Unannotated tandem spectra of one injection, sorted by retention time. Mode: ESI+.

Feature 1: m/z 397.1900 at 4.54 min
tall: 351.1809, 190.0924, 272.1369 | medium: 352.1858, 118.0684, 397.1891, 164.0755, 191.0953 | short: 273.1362, 144.0854

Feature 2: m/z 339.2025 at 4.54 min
tall: 164.0759, 136.0801 | medium: 182.0871, 165.0795 | short: 137.0828, 126.0935

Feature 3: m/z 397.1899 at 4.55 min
tall: 351.1822, 190.0924, 272.1367 | medium: 352.1854, 118.0695, 164.0753, 191.0956, 273.1400 | short: 117.0740, 397.1882

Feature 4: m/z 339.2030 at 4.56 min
tall: 164.0759, 136.0800 | medium: 182.0867, 165.0792 | short: 137.0834, 126.0961

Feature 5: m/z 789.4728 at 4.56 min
tall: 789.4731 | short: 180.1068, 182.0890, 164.0791, 305.1933, 442.2429, 458.2218, 158.0827, 448.2773, 184.0957

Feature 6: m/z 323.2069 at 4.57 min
tall: 180.1069, 108.0847 | medium: 168.1073, 182.1230, 122.0998, 245.1701, 124.0793, 166.0904, 138.0956, 136.0798

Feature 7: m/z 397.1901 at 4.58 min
tall: 351.1832, 190.0923 | medium: 352.1862, 164.0760, 118.0692, 272.1376, 191.0954 | short: 397.1912, 144.0848, 117.0734

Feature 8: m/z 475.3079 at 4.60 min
tall: 229.1627 | medium: 120.0849, 180.1061, 219.1542, 458.3122, 181.1077, 230.1675, 173.0973, 121.0896, 176.1135

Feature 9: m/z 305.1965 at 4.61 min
tall: 180.1078 | medium: 138.0961, 245.1724, 108.0849, 124.0800, 166.0910, 120.0849, 181.1110, 162.0965, 121.0928

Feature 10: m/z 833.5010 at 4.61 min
tall: 833.5015 | short: 133.0893, 177.1172, 829.5551, 444.2654, 187.1106

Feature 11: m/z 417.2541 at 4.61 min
tall: 133.0903, 180.1083, 177.1178, 144.0813 | medium: 159.0979, 102.0709, 255.1559, 131.0733, 175.1014, 132.0854

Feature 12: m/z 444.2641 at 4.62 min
tall: 301.1647 | medium: 444.2651, 152.0755, 302.1673, 317.1597, 150.0592, 229.1405, 283.1531 | short: 168.1066, 154.0907

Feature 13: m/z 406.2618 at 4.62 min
tall: 133.0908, 180.1080 | medium: 102.0717, 177.1166, 124.0838, 166.0885, 120.0849, 186.1092, 392.1649, 126.0935

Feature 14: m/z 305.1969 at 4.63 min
tall: 180.1079 | medium: 138.0957, 245.1728, 108.0849, 124.0799, 166.0921, 181.1110, 162.0966, 120.0849, 121.0924

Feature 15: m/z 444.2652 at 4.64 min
tall: 301.1650 | medium: 152.0753, 444.2650, 302.1672, 229.1408, 283.1539, 168.1074, 317.1606, 154.0908 | short: 241.1419

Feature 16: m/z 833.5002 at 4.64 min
tall: 833.4985 | short: 180.1066, 305.1930, 168.1107, 133.0895, 444.2651, 306.2009, 155.0769, 373.1594, 265.1023

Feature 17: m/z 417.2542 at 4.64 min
tall: 180.1075, 272.1496, 159.0956, 143.1196 | medium: 130.0675, 133.0894, 220.1431, 155.1270, 207.1247, 175.1194

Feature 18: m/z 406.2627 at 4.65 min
tall: 185.1037, 180.1072, 166.0916 | medium: 239.1227, 206.0881, 323.1525, 238.1182, 253.1412, 133.0882, 244.1155

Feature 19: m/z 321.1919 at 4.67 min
tall: 180.1080, 108.0847, 168.1078 | medium: 138.0958, 245.1727, 166.0922, 124.0802, 156.1065 | short: 196.1039, 181.1104

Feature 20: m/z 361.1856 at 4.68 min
tall: 361.1868, 204.0712 | medium: 148.0784, 180.1050, 205.0720, 162.0965, 177.0958, 160.1199, 163.0487, 220.1402

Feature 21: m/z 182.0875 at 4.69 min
tall: 136.0803 | medium: 121.0941, 91.0590 | short: 107.0569, 108.0860, 137.0835, 118.0692, 109.1039, 106.0699, 120.0857

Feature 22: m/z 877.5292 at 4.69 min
tall: 877.5313 | short: 133.0903, 177.1184, 305.1966, 134.0923, 873.5808

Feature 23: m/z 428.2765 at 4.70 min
tall: 133.0905, 180.1078, 102.0710 | medium: 177.1176, 124.0848, 146.0970, 155.1036, 181.1104 | short: 134.0945, 191.0665

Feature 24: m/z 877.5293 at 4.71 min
tall: 877.5292 | short: 305.1967, 180.1051, 133.0898, 272.1309, 126.0592, 875.4261, 134.0977, 182.0901, 874.3566

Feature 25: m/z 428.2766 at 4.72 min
tall: 180.1077 | medium: 133.0902, 102.0703, 191.0636, 181.1118, 177.1185, 173.0548, 209.0721, 120.0846, 155.0432

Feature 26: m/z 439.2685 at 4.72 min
tall: 180.1078 | medium: 150.0600, 299.1494, 133.0912, 317.1577, 177.1191, 144.0832, 212.1079, 378.1115, 164.0743

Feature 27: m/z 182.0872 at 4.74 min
tall: 136.0796 | medium: 137.0840, 164.0735, 108.0856 | short: 120.0825, 93.0747, 91.0593, 121.0905, 122.0657, 135.1072

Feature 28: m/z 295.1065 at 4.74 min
tall: 149.0641, 121.0690, 107.0524 | medium: 147.0863, 267.1084, 249.0998, 133.0708, 225.0978, 221.1032, 223.1193

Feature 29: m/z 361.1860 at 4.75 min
tall: 204.0687, 361.1811 | medium: 148.0788, 180.1088, 256.2321, 206.0807, 164.0737, 198.0905, 120.0886, 283.1046

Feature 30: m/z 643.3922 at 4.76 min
tall: 305.1962, 180.1077 | medium: 166.0918, 306.1997, 245.1734, 138.0947 | short: 181.1092, 168.1076, 307.2062, 136.0800

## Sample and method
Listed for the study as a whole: Homo sapiens, Rattus norvegicus
Instrument: maXis
Preparation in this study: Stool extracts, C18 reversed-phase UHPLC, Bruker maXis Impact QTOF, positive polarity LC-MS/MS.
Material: stool
Method: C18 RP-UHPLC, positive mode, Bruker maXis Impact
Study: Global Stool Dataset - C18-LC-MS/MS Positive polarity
